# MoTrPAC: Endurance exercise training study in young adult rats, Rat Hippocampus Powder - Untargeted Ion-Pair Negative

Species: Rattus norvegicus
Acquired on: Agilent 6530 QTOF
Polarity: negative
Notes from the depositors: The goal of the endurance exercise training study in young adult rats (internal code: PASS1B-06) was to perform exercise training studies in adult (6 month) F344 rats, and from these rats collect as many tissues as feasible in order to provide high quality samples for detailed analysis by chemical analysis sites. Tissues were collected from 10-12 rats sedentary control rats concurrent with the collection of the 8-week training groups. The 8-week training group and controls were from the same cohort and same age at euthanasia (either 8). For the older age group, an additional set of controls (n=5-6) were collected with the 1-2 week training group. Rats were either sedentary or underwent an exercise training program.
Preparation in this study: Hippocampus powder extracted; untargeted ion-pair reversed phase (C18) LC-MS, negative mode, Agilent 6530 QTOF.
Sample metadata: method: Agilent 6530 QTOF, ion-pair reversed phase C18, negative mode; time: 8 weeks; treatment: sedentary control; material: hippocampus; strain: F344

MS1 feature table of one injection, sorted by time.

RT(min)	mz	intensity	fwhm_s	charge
1.11	241.009	2.5e3	5	-
1.11	1049.452	2.5e3	7	-
1.11	748.902	2.4e3	6	-
1.11	437.978	2.4e3	6	-
1.11	1089.409	2.2e3	5	-
1.11	717.027	2.1e3	5	-
1.11	1009.459	2.0e3	7	-
1.11	846.879	2.0e3	5	-
1.13	950.911	3.2e3	7	-
1.13	881.041	2.5e3	7	-
1.21	316.117	5.9e3	5	-
1.21	361.138	5.3e3	3	-
1.21	127.051	4.1e3	3	-
1.21	242.080	3.8e3	5	-
1.21	128.035	2.5e3	3	-
1.23	278.981	6.0e3	4	-
1.23	660.158	4.9e3	3	-
1.23	544.080	3.2e3	5	-
1.23	271.004	2.8e3	7	-
1.25	1009.178	4.8e3	4	-
1.25	1015.251	4.6e3	4	-
1.25	459.141	3.9e3	5	-
1.25	125.010	3.7e3	8	-
1.26	508.124	3.6e3	5	-
1.28	507.145	6.0e3	7	-
1.28	1030.395	5.0e3	3	-
1.28	466.123	4.1e3	7	1
1.28	364.092	3.6e3	5	-
1.28	664.304	1.6e3	4	-
1.28	993.309	1.2e3	6	-
1.30	126.004	5.7e3	8	-
1.30	601.203	4.8e3	4	-
1.30	1073.394	4.0e3	5	1
1.30	628.175	1.7e3	7	-
1.30	664.212	1.5e3	4	-
1.31	1041.491	5.6e3	4	1
1.31	276.131	3.6e3	3	-
1.31	407.200	2.8e3	4	-
1.31	118.052	1.5e3	6	-
1.33	1045.009	4.2e3	5	-
1.33	1079.448	2.9e3	4	1
1.33	555.168	1.2e3	4	-
1.35	464.247	5.5e3	4	-
1.35	283.114	4.6e3	4	-
1.35	169.062	4.0e3	5	-
1.35	634.231	3.2e3	4	-
1.35	796.283	2.7e3	4	-
1.35	277.058	2.5e3	6	-
1.35	692.293	2.4e3	4	-
1.35	472.177	1.6e3	5	-
1.35	539.198	1.6e3	4	-
1.35	366.152	1.4e3	5	-
1.36	228.080	2.7e3	4	-
1.38	726.235	4.4e3	3	-
1.38	173.093	3.0e3	4	-
1.38	265.026	2.7e3	5	-
1.38	307.074	2.6e3	5	-
1.38	196.028	2.1e3	6	-
1.38	437.075	1.7e3	5	-
1.40	637.213	5.9e3	4	-
1.40	919.251	5.6e3	4	1
1.40	617.149	3.0e3	6	-
1.40	689.210	2.7e3	4	-
1.40	448.093	2.3e3	5	-
1.40	694.139	2.2e3	5	-
1.40	961.295	2.1e3	4	-
1.40	633.122	1.5e3	4	-
1.40	1102.316	1.5e3	4	-
1.40	168.044	1.4e3	10	-
1.40	425.144	1.3e3	10	-
1.41	877.204	5.5e3	4	1
1.41	1060.270	4.9e3	4	-
1.41	506.144	4.6e3	4	-
1.41	1018.224	4.3e3	4	-
1.41	242.080	3.7e3	7	-
1.41	1040.203	3.4e3	4	1
1.41	835.158	3.2e3	4	-
1.41	422.051	3.2e3	5	-
1.41	971.246	3.0e3	11	-
1.41	830.230	3.0e3	6	-
1.41	1112.265	2.8e3	9	1
1.41	758.166	2.7e3	6	-
1.41	899.186	2.6e3	6	-
1.41	1159.241	2.6e3	4	1
1.41	1181.222	2.5e3	5	1
1.41	998.157	2.2e3	5	-
1.41	1082.251	2.1e3	5	-
1.41	941.234	2.1e3	4	-
1.41	1139.178	1.9e3	5	-
1.41	915.158	1.8e3	8	-
1.41	857.139	1.7e3	4	-
1.41	1056.172	1.6e3	6	-
1.41	774.139	1.5e3	7	-
1.41	553.119	1.5e3	4	-
1.41	210.089	1.5e3	11	-
1.41	566.163	1.4e3	4	-
1.41	421.054	1.4e3	14	-
1.41	716.120	1.2e3	4	-
1.43	627.098	6.2e3	13	-
1.43	1070.219	6.0e3	12	1
